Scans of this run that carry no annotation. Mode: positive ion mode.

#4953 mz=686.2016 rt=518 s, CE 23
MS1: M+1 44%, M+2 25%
ion 431.0868: 999, ion 429.0875: 449, ion 357.0675: 390, ion 355.0704: 371, ion 430.0891: 368, ion 202.0779: 227, ion 356.0717: 206, ion 359.0289: 187, ion 361.0263: 183, ion 360.0285: 146, ion 686.2023: 145, ion 239.0948: 142, ion 299.0620: 106, ion 343.0154: 81, ion 262.2530: 76, ion 73.0466: 74, ion 223.0634: 71, ion 341.0173: 68, ion 221.0842: 65, ion 240.0956: 65, ion 587.4988: 65, ion 341.3032: 62

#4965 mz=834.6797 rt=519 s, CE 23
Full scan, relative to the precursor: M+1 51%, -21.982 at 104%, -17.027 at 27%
ion 834.6785: 999, ion 747.4902: 13, ion 184.0732: 12, ion 776.5936: 7, ion 355.0686: 5

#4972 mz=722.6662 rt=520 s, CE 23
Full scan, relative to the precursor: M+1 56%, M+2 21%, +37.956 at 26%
ion 102.1277: 999, ion 202.0782: 554, ion 184.0735: 310, ion 663.4550: 289, ion 231.9060: 141, ion 103.8479: 126, ion 114.8839: 125

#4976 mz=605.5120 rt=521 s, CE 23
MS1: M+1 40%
ion 605.5096: 999, ion 202.0779: 8

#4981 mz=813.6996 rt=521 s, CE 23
ion 184.0731: 999, ion 633.6371: 53, ion 264.2684: 48, ion 795.6889: 48

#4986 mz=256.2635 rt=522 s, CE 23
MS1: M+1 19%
ion 256.2632: 999, ion 202.0774: 6

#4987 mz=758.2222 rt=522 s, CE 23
ion 184.0732: 999, ion 299.0616: 575, ion 381.3362: 425, ion 395.3518: 390, ion 429.0882: 345, ion 503.1073: 295, ion 355.0700: 267, ion 367.3207: 239, ion 281.0509: 223, ion 415.0369: 216, ion 359.0281: 212, ion 339.2889: 165, ion 378.2769: 118, ion 239.0950: 110, ion 221.0843: 103, ion 364.2598: 86, ion 202.0782: 75, ion 341.0185: 71, ion 149.0451: 70, ion 420.3242: 58, ion 295.1037: 50, ion 617.5869: 48

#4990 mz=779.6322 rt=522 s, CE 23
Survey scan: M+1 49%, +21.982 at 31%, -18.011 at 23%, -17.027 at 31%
ion 184.0733: 999, ion 779.6285: 299, ion 655.6210: 54

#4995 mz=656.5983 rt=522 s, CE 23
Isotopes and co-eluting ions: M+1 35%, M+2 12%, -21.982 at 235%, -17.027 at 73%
ion 656.5945: 999, ion 202.0776: 14

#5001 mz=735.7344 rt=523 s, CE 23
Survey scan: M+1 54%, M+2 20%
ion 184.0733: 999, ion 202.0784: 209, ion 185.0773: 164, ion 100.0162: 62, ion 121.1440: 60, ion 227.2596: 59, ion 255.8494: 58, ion 378.7896: 52, ion 91.0203: 52, ion 192.1651: 50, ion 329.6802: 49, ion 220.0690: 43

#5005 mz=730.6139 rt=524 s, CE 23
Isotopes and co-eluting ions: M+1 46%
ion 184.0731: 999, ion 202.0781: 394, ion 689.0831: 124, ion 337.7916: 113, ion 471.2121: 112, ion 292.0888: 107, ion 708.7489: 107, ion 485.0137: 101, ion 592.7519: 99, ion 158.8486: 98, ion 701.1079: 96

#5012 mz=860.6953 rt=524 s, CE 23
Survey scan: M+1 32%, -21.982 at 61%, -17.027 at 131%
ion 860.6943: 999, ion 184.0732: 107, ion 202.0777: 39, ion 675.6221: 13, ion 773.5076: 11, ion 654.9188: 9, ion 479.8603: 8, ion 626.0918: 8, ion 426.3251: 8, ion 134.0696: 8

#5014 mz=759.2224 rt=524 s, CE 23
ion 184.0732: 999, ion 299.0614: 219, ion 381.3364: 172, ion 430.0884: 140, ion 504.1076: 125, ion 300.0620: 121, ion 395.3521: 102, ion 355.0692: 99, ion 429.0888: 96, ion 359.0276: 89, ion 415.0349: 82, ion 360.0288: 82, ion 367.3195: 77, ion 416.0373: 70, ion 503.1055: 67, ion 281.0515: 60, ion 356.0708: 57, ion 202.0781: 53, ion 339.2897: 51, ion 378.2766: 50

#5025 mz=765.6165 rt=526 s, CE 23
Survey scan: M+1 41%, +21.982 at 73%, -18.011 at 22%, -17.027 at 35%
ion 184.0733: 999, ion 765.6278: 308, ion 102.1277: 201, ion 202.0774: 56, ion 664.4576: 44

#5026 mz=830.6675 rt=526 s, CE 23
ion 184.0731: 999, ion 185.0769: 85

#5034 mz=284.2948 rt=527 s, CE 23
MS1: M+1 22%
ion 284.2945: 999, ion 202.0775: 8

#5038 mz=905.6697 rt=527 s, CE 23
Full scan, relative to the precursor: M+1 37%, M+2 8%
ion 837.6819: 999, ion 778.6080: 450, ion 838.6878: 88, ion 654.6181: 53

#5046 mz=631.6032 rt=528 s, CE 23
ion 202.0775: 999, ion 596.5658: 967

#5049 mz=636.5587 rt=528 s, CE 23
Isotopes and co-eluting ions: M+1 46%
ion 636.5577: 999, ion 618.6191: 41, ion 202.0776: 20, ion 354.3365: 11, ion 380.3538: 10, ion 487.2332: 7, ion 272.8113: 6, ion 387.1907: 6, ion 216.0096: 6, ion 107.8759: 6, ion 225.7424: 6, ion 187.8906: 6, ion 238.9814: 5, ion 118.8758: 5

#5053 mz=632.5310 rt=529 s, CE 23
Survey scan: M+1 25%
ion 632.5308: 999, ion 202.0777: 18, ion 614.5904: 6

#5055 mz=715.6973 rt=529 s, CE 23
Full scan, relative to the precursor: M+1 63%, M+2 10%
ion 202.0779: 999, ion 102.1278: 399, ion 296.7276: 300, ion 147.1083: 285, ion 214.9832: 284, ion 483.2934: 270, ion 497.7510: 268, ion 203.0814: 261, ion 336.0236: 255

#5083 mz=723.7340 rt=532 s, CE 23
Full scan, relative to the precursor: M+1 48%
ion 202.0780: 999, ion 184.0739: 562, ion 664.4578: 498, ion 720.9626: 321, ion 234.0562: 281, ion 268.3112: 265, ion 124.8877: 260, ion 469.0648: 255

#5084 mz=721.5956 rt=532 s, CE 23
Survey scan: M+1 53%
ion 721.5933: 999, ion 184.0730: 20, ion 202.0774: 18, ion 185.0767: 6

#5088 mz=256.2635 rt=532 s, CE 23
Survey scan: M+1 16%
ion 256.2633: 999, ion 256.1864: 8

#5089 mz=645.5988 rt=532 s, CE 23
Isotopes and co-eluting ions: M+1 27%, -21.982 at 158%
ion 645.5980: 999, ion 202.0776: 21, ion 456.4021: 7, ion 309.0299: 5

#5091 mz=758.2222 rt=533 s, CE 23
ion 184.0733: 999, ion 299.0617: 666, ion 429.0887: 492, ion 503.1077: 399, ion 355.0703: 336, ion 415.0366: 280, ion 281.0509: 258, ion 359.0284: 225, ion 239.0952: 162, ion 221.0845: 121, ion 341.0192: 112, ion 202.0780: 102, ion 295.1038: 75, ion 167.0555: 69, ion 225.0436: 65, ion 149.0452: 63, ion 758.2214: 44, ion 429.1246: 43

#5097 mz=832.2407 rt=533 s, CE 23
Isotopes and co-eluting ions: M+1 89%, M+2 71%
ion 355.0700: 999, ion 184.0733: 408, ion 299.0616: 297, ion 429.0887: 159, ion 239.0948: 155, ion 415.0367: 150, ion 221.0843: 140, ion 281.0508: 115, ion 359.0285: 99, ion 503.1086: 87, ion 185.0774: 74, ion 225.0431: 46, ion 295.1031: 43, ion 149.0450: 41

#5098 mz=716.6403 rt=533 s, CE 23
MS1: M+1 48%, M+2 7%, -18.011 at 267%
ion 202.0782: 999, ion 648.5257: 897, ion 184.0741: 755, ion 698.6035: 476, ion 656.6160: 336, ion 341.3062: 303, ion 299.8470: 260, ion 93.0012: 234, ion 152.9901: 229, ion 239.0678: 212, ion 491.2877: 210, ion 178.9748: 204

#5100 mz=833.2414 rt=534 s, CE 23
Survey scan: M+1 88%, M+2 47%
ion 355.0700: 999, ion 356.0706: 659, ion 299.0616: 380, ion 239.0950: 215, ion 300.0618: 197, ion 184.0734: 182, ion 221.0843: 154, ion 429.0887: 139, ion 430.0896: 135, ion 415.0372: 132, ion 281.0509: 114, ion 416.0370: 114, ion 359.0285: 109, ion 504.1073: 99, ion 503.1071: 67, ion 149.0450: 63, ion 240.0950: 61, ion 225.0433: 59, ion 222.0842: 54, ion 360.0296: 48, ion 167.0556: 47, ion 282.0525: 45

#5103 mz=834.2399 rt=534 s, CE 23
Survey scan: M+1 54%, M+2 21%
ion 355.0700: 999, ion 357.0677: 644, ion 356.0705: 511, ion 299.0618: 314, ion 239.0950: 201, ion 221.0844: 191, ion 184.0733: 146, ion 415.0369: 138, ion 747.4903: 138, ion 431.0872: 137, ion 300.0619: 135, ion 417.0351: 126, ion 281.0510: 119, ion 301.0584: 114, ion 429.0882: 105, ion 359.0284: 98, ion 430.0891: 84, ion 505.1075: 72, ion 416.0374: 68, ion 241.0927: 62, ion 167.0556: 60, ion 295.1035: 60

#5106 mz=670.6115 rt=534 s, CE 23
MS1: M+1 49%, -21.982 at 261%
ion 670.6100: 999, ion 102.1276: 6

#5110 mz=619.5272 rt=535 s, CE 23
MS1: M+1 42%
ion 619.5286: 999, ion 202.0781: 5

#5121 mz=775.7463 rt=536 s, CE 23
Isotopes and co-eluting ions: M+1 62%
ion 184.0733: 999, ion 102.1277: 762, ion 185.0770: 107, ion 634.6201: 102, ion 591.5342: 100, ion 202.0780: 79

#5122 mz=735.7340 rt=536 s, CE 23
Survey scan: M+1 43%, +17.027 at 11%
ion 184.0734: 999, ion 202.0775: 334, ion 185.0772: 131, ion 169.8330: 71, ion 88.9406: 70, ion 224.9054: 69, ion 376.1524: 67, ion 630.6191: 66, ion 295.7695: 64, ion 88.1122: 62, ion 232.8866: 61, ion 107.9833: 57

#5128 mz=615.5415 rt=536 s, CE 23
ion 202.0778: 999, ion 426.3660: 928, ion 580.5384: 721, ion 454.3957: 627, ion 615.5340: 618, ion 327.2898: 475, ion 398.3347: 468, ion 265.2723: 443, ion 328.2945: 380, ion 266.2758: 300, ion 91.0967: 276, ion 453.3963: 276, ion 115.0892: 262, ion 611.0101: 246, ion 247.8838: 245, ion 162.9467: 241, ion 155.1403: 237, ion 293.0481: 232, ion 453.4575: 231, ion 119.1384: 228, ion 177.0418: 219, ion 438.7243: 218

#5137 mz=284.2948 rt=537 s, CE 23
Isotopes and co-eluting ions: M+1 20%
ion 284.2947: 999, ion 202.0775: 10

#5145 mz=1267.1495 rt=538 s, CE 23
ion 670.6109: 999, ion 202.0780: 109, ion 619.5262: 56, ion 671.6129: 45

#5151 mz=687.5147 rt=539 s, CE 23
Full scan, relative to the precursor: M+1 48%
ion 619.5278: 999, ion 687.5119: 398, ion 432.0866: 291, ion 431.0870: 235, ion 202.0777: 185, ion 357.0684: 166, ion 430.0891: 155, ion 355.0691: 123, ion 358.0670: 85, ion 361.0276: 83, ion 239.0955: 80, ion 356.0712: 68, ion 433.0872: 64, ion 147.0285: 61, ion 90.9765: 61, ion 335.2549: 58, ion 328.7966: 56, ion 360.0290: 55, ion 565.9209: 55, ion 531.5633: 54, ion 119.0136: 54, ion 121.9993: 52

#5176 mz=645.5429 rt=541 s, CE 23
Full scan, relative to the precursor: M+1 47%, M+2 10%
ion 645.5422: 999, ion 202.0777: 15

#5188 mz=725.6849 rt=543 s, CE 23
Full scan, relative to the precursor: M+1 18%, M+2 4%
ion 102.1278: 999, ion 184.0739: 747, ion 654.3672: 197, ion 276.0430: 191, ion 356.7737: 177, ion 339.8996: 173, ion 493.0242: 167

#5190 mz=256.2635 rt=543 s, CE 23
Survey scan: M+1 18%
ion 256.2632: 999

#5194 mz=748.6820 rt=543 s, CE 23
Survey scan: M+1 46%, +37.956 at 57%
ion 184.0734: 999, ion 102.1278: 104, ion 563.5039: 66, ion 186.0780: 49, ion 185.0776: 43

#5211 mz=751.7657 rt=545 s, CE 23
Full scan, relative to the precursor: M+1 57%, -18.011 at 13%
ion 184.0732: 999, ion 88.1123: 188, ion 632.6353: 102, ion 650.6457: 99, ion 705.4107: 71, ion 189.2321: 62, ion 326.3682: 59, ion 650.4941: 58, ion 168.8211: 57, ion 81.0019: 56, ion 402.0706: 55, ion 96.9150: 55, ion 201.1181: 55

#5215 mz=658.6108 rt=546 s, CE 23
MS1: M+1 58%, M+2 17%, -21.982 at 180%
ion 658.6102: 999

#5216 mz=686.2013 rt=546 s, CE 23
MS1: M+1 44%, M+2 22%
ion 431.0871: 999, ion 429.0882: 505, ion 430.0890: 485, ion 357.0678: 472, ion 355.0702: 341, ion 361.0260: 311, ion 359.0286: 262, ion 686.2020: 189, ion 356.0700: 180, ion 221.0853: 177, ion 239.0953: 165, ion 360.0275: 153, ion 341.0176: 124, ion 299.0623: 116, ion 225.0429: 102, ion 343.0161: 78, ion 223.0818: 75, ion 301.0594: 74, ion 295.1030: 73, ion 588.5047: 71, ion 355.0952: 62, ion 91.0575: 61

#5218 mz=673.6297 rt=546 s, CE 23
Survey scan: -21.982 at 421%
ion 673.6304: 999, ion 648.4903: 8, ion 334.0428: 7, ion 341.3063: 6, ion 482.3256: 6

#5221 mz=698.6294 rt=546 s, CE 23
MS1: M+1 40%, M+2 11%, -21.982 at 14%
ion 698.6233: 999, ion 102.1277: 188, ion 295.1028: 75, ion 369.1221: 70, ion 221.0841: 59, ion 239.0945: 58, ion 225.0431: 37, ion 359.1756: 24, ion 509.4543: 23, ion 209.1468: 20, ion 299.0606: 20, ion 243.2480: 19

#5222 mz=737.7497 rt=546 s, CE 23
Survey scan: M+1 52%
ion 184.0737: 999, ion 618.6152: 292, ion 109.9025: 282, ion 309.6835: 224

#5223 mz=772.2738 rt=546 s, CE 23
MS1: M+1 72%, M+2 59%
ion 184.0732: 999, ion 295.1034: 374, ion 239.0949: 280, ion 221.0844: 274, ion 369.1222: 266, ion 225.0430: 111, ion 299.0626: 97, ion 149.0451: 54, ion 355.0697: 44

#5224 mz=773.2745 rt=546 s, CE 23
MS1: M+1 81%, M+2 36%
ion 184.0733: 999, ion 221.0842: 128, ion 239.0952: 127, ion 370.1236: 101, ion 296.1040: 99, ion 295.1040: 92, ion 225.0432: 71, ion 369.1224: 70, ion 149.0450: 49, ion 185.0766: 45

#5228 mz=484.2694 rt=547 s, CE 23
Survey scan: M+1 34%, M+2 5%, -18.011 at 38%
ion 484.2744: 999, ion 467.3578: 189, ion 89.0597: 182, ion 399.1769: 123, ion 365.3222: 94, ion 343.1119: 87, ion 289.2102: 86, ion 75.0175: 86, ion 97.0343: 83, ion 342.9210: 80

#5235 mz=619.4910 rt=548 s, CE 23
ion 619.4856: 999, ion 264.2684: 960, ion 265.2717: 558, ion 250.2528: 197, ion 601.6100: 192, ion 282.2793: 154, ion 251.2562: 99, ion 278.2839: 90, ion 252.2684: 82, ion 283.2819: 80, ion 589.6108: 75, ion 279.2857: 41

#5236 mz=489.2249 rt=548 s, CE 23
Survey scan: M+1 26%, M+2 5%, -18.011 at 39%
ion 489.2254: 999, ion 377.1892: 43, ion 433.2506: 35, ion 362.7716: 16, ion 258.0857: 15, ion 237.7886: 15, ion 280.7830: 15, ion 257.7249: 15, ion 254.7870: 14, ion 90.9060: 14, ion 214.0544: 14

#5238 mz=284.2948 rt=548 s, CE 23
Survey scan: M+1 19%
ion 284.2946: 999

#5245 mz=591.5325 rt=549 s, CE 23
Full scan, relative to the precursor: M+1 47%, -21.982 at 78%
ion 591.5322: 999, ion 77.0008: 6

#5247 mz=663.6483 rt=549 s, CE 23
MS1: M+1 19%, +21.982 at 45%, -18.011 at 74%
ion 607.3907: 999, ion 551.3281: 863, ion 495.2660: 249, ion 608.3942: 231, ion 552.3312: 187, ion 381.3553: 97, ion 645.6427: 76, ion 380.3528: 61, ion 264.2687: 55, ion 265.2715: 54

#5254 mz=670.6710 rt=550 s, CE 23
ion 509.4566: 999, ion 481.4259: 655, ion 102.1276: 626, ion 453.3945: 359, ion 369.3000: 276, ion 425.3622: 273, ion 397.3315: 190, ion 129.1095: 81, ion 410.6647: 73, ion 250.8443: 73, ion 438.3715: 72, ion 197.0656: 71, ion 116.9535: 68

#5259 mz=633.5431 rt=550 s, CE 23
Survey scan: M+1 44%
ion 633.5422: 999, ion 168.0824: 5

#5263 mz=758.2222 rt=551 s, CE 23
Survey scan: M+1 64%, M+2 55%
ion 184.0732: 999, ion 299.0617: 993, ion 503.1081: 609, ion 429.0883: 498, ion 415.0373: 457, ion 281.0513: 406, ion 359.0291: 387, ion 355.0702: 373, ion 239.0947: 173, ion 221.0846: 140, ion 295.1038: 96, ion 167.0556: 93, ion 758.2213: 70, ion 225.0429: 54, ion 429.1192: 53, ion 341.0187: 52, ion 149.0455: 46, ion 563.0758: 46, ion 383.0316: 44, ion 248.7553: 43

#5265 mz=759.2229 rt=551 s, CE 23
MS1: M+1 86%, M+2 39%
ion 184.0732: 999, ion 299.0618: 287, ion 430.0889: 186, ion 504.1072: 177, ion 300.0619: 164, ion 281.0509: 138, ion 359.0282: 135, ion 429.0889: 132, ion 355.0698: 130, ion 356.0702: 126, ion 416.0378: 103, ion 503.1083: 98, ion 415.0374: 96, ion 360.0298: 93, ion 221.0846: 82, ion 282.0519: 67, ion 239.0952: 62, ion 295.1034: 47, ion 149.0451: 46, ion 225.0436: 44

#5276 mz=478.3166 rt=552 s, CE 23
ion 84.9144: 999, ion 187.2310: 981, ion 447.1581: 942, ion 63.0238: 940, ion 467.2353: 935, ion 253.7498: 920, ion 126.0309: 915, ion 94.0059: 891

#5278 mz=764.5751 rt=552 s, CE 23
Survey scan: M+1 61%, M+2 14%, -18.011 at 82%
ion 102.1276: 999, ion 184.0733: 233, ion 663.4534: 214, ion 607.3907: 121

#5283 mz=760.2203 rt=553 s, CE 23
ion 184.0732: 999, ion 299.0615: 89, ion 505.1054: 73, ion 431.0878: 61, ion 301.0605: 43

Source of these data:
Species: Homo sapiens
Instrument: Thermo Orbitrap Exploris 240
Study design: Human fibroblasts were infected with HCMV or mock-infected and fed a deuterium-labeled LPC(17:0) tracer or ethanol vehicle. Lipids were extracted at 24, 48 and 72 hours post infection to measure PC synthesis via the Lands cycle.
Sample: time: 48 hours post infection; material: cultured fibroblast cells; treatment: mock infection; strain: HFF-hTERT fibroblasts
Data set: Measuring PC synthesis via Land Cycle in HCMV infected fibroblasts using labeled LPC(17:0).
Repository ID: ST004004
